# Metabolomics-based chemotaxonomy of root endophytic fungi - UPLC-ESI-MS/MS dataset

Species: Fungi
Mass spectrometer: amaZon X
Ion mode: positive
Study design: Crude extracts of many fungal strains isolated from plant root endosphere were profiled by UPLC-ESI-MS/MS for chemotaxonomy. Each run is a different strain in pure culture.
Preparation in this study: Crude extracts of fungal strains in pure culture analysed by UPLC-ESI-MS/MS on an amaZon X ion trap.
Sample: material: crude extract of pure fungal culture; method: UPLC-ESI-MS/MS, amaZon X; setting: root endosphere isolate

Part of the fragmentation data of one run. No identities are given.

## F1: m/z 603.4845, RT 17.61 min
199.987 [3604]  239.053 [2849]  245.150 [3259]  247.186 [4580]  265.179 [10000]  319.170 [3982]  320.246 [4617]  437.097 [6396]
447.147 [4072]  454.345 [2942]  462.337 [2607]  489.183 [2874]  499.272 [2546]  502.147 [2749]  529.554 [2756]  535.302 [4292]
557.339 [2786]  557.519 [4250]  584.420 [4077]  585.527 [3169]  586.336 [4324]  597.241 [3289]

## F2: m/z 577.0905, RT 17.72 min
235.047 [2544]  240.178 [1669]  247.240 [1104]  248.220 [2261]  265.134 [4612]  266.237 [1958]  291.091 [2805]  313.206 [2554]
319.265 [3049]  320.959 [1012]  357.333 [1681]  393.166 [1486]  393.816 [1984]  419.334 [1164]  507.178 [1042]  535.036 [1528]
536.380 [1475]  540.788 [1201]  546.710 [988]  558.379 [1548]  559.084 [1289]  575.316 [10000]

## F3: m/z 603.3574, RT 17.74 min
189.243 [2996]  247.257 [3252]  263.263 [3440]  265.168 [8408]  292.272 [3345]  319.160 [10000]  321.169 [3198]  339.314 [4294]
367.149 [4260]  375.378 [3831]  490.403 [2766]  511.551 [5220]  527.264 [4714]  529.389 [5889]  530.412 [3218]  540.260 [3269]
546.429 [3608]  575.537 [3376]  585.360 [5737]  592.803 [5122]  594.866 [2979]  598.272 [2864]

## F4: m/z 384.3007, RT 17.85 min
216.022 [5171]  216.993 [555]  230.035 [546]  244.022 [1786]  258.058 [1099]  258.979 [413]  272.029 [598]  296.059 [567]
300.052 [574]  366.150 [10000]  367.171 [2380]

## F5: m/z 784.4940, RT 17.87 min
520.274 [1377]  527.384 [2524]  575.485 [1335]  598.377 [1891]  599.321 [2783]  600.325 [1362]  601.486 [5635]  602.422 [1644]
603.376 [10000]  604.479 [3503]  605.395 [2842]  619.080 [1312]  677.293 [1460]  678.225 [2029]  679.357 [2261]  680.407 [1351]
681.305 [2537]  722.445 [1522]  747.360 [1313]  752.834 [1766]  764.427 [2040]  773.241 [1742]

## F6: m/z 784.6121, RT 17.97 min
334.929 [4907]  502.265 [4385]  575.522 [3271]  599.397 [10000]  600.331 [4402]  601.433 [4138]  603.498 [6587]  603.643 [3916]
604.441 [7041]  604.660 [4019]  605.505 [3530]  643.491 [4165]  677.448 [6641]  679.279 [2722]  684.713 [3621]  722.323 [3420]
722.559 [3157]  738.467 [3298]  765.260 [3884]  766.278 [4600]  766.916 [5239]  771.897 [3433]

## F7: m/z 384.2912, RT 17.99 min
216.018 [4185]  216.985 [743]  230.050 [760]  244.048 [1649]  258.061 [1409]  272.094 [528]  284.068 [1437]  285.038 [602]
296.058 [603]  300.120 [524]  366.135 [10000]  367.121 [2355]

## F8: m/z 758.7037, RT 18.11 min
495.903 [1742]  564.554 [2388]  575.464 [2893]  576.429 [2061]  577.436 [2173]  601.462 [10000]  602.440 [3005]  664.237 [5103]
665.253 [5361]  677.384 [2042]  679.306 [2021]  681.565 [2238]  710.088 [2382]  710.304 [1951]  710.690 [2372]  712.357 [1945]
716.295 [4739]  716.839 [2157]  717.365 [2402]  737.232 [1793]  738.536 [2186]  740.240 [2417]

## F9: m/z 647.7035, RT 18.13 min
234.949 [1217]  273.027 [479]  279.092 [413]  291.072 [1071]  292.232 [421]  329.144 [1639]  337.236 [408]  347.134 [1779]
385.176 [3328]  386.155 [862]  403.181 [556]  423.121 [490]  441.268 [10000]  442.214 [2766]  535.220 [1154]  536.182 [457]
591.295 [4268]  592.338 [2395]  627.749 [431]

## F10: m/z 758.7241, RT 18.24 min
267.841 [4121]  549.991 [3630]  552.085 [4399]  555.180 [4207]  575.286 [4846]  577.272 [3960]  601.506 [9487]  602.516 [8608]
603.196 [3896]  664.317 [10000]  665.343 [6230]  697.773 [4043]  702.553 [3879]  710.141 [4861]  710.954 [4626]  712.273 [4578]
715.237 [6138]  716.186 [8140]  736.236 [3860]  738.333 [3555]  738.661 [4343]  739.875 [5742]

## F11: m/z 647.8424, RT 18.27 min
235.020 [922]  329.128 [959]  335.237 [477]  347.146 [1530]  385.175 [3494]  386.201 [513]  441.216 [10000]  442.227 [2800]
443.295 [454]  458.093 [556]  547.743 [646]  551.273 [531]  568.181 [479]  591.259 [5718]  591.709 [659]  592.243 [1412]
606.802 [573]  607.281 [680]  626.263 [787]  628.645 [468]  629.263 [1049]  634.086 [586]

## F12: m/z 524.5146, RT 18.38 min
419.083 [1438]  444.036 [1302]  465.057 [5498]  466.047 [4050]  483.094 [1119]  484.021 [775]  484.415 [650]  484.937 [940]
486.027 [536]  500.142 [726]  501.335 [10000]  501.684 [7207]  502.025 [5884]  502.375 [7500]  502.724 [5737]  503.041 [3704]
503.456 [3894]  503.732 [2908]  504.091 [1880]  504.512 [1566]  505.072 [1131]  510.980 [587]

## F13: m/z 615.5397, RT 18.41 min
201.116 [2615]  261.235 [2089]  326.241 [2194]  500.385 [4260]  505.360 [2061]  541.433 [2448]  551.260 [2098]  553.584 [4202]
554.609 [2411]  568.007 [2585]  568.511 [3770]  569.862 [2852]  571.430 [2472]  576.311 [2268]  579.491 [2096]  593.255 [5781]
596.395 [4031]  597.391 [10000]  597.960 [2991]  598.375 [5176]  598.840 [2571]  599.167 [3022]

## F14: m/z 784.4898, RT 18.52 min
552.678 [4084]  593.587 [3857]  599.419 [3818]  657.366 [3188]  659.556 [3208]  674.524 [4617]  682.647 [4001]  683.561 [5044]
684.597 [5664]  685.386 [10000]  695.616 [3499]  698.710 [5591]  721.180 [3721]  725.834 [2991]  731.993 [3738]  736.928 [4231]
738.954 [6113]  740.246 [3059]  742.303 [3013]  744.576 [3855]  759.967 [3328]  782.714 [2991]

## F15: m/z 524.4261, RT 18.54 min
419.032 [1853]  420.068 [1063]  444.003 [1454]  465.109 [6660]  466.056 [3862]  477.834 [1980]  482.949 [792]  485.279 [818]
486.030 [916]  486.673 [744]  489.467 [718]  500.058 [1028]  501.084 [8564]  501.538 [10000]  502.103 [9087]  502.564 [8799]
502.976 [4172]  503.371 [5923]  503.701 [3828]  504.156 [2437]  504.358 [927]  505.437 [842]

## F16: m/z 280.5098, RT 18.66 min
147.952 [531]  150.034 [476]  153.038 [1737]  180.029 [10000]  181.015 [722]  182.111 [1050]  252.172 [720]  252.784 [448]

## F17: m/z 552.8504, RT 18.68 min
361.845 [10000]  453.274 [1083]  455.208 [2411]  490.514 [1057]  491.507 [2422]  491.798 [1387]  492.035 [1667]  492.238 [869]
493.042 [2615]  493.374 [1283]  493.744 [1864]  494.209 [1826]  494.704 [1188]  495.572 [980]  495.902 [1207]  496.691 [798]
499.815 [1006]  521.639 [1517]  522.517 [1058]  523.242 [2781]  523.787 [1403]  536.182 [920]

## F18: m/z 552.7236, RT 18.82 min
361.830 [10000]  362.919 [1132]  453.201 [1738]  455.211 [3223]  474.793 [1194]  491.358 [2168]  491.839 [1479]  492.230 [1875]
492.697 [2766]  493.207 [3735]  493.656 [1891]  494.068 [1410]  495.153 [1362]  499.773 [1561]  501.050 [1472]  504.154 [1129]
507.572 [1113]  511.271 [1289]  523.057 [1372]  523.480 [2004]  524.121 [3049]  525.726 [1509]

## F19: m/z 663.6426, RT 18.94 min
495.200 [3518]  495.377 [895]  496.224 [1996]  501.244 [754]  549.112 [705]  549.326 [678]  551.198 [6812]  551.429 [2050]
552.286 [2233]  553.117 [765]  571.647 [592]  600.482 [967]  603.456 [721]  603.805 [630]  607.249 [10000]  608.359 [2937]
616.450 [841]  617.602 [1179]  618.231 [771]  628.870 [586]  639.556 [834]  647.503 [714]

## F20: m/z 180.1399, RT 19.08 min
110.048 [2106]  148.991 [3032]  158.854 [421]  159.835 [10000]  162.866 [4395]  176.897 [2515]  177.896 [1565]

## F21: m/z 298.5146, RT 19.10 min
153.074 [459]  180.003 [5630]  181.016 [801]  182.033 [483]  280.038 [10000]  281.050 [2051]

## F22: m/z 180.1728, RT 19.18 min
121.928 [2344]  147.993 [1678]  159.948 [10000]  160.874 [1292]  163.896 [2820]

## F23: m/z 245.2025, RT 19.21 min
120.012 [8784]  132.990 [4822]  134.988 [2430]  172.052 [3113]  172.875 [5029]  174.084 [4111]  186.142 [1259]  215.021 [9653]
217.022 [10000]  220.855 [9751]  225.084 [8525]  226.272 [5757]  228.199 [615]  231.740 [7915]

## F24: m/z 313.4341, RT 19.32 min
103.075 [4272]  109.098 [8213]  123.062 [3862]  192.086 [5840]  196.022 [7451]  199.869 [3181]  208.989 [1547]  249.834 [5928]
257.178 [2488]  259.115 [2515]  265.834 [2869]  268.832 [1725]  270.087 [3267]  271.085 [1564]  278.147 [2126]  285.932 [3904]
289.772 [2362]  291.316 [10000]  296.110 [3318]  296.303 [4392]  300.208 [1571]  309.053 [2455]
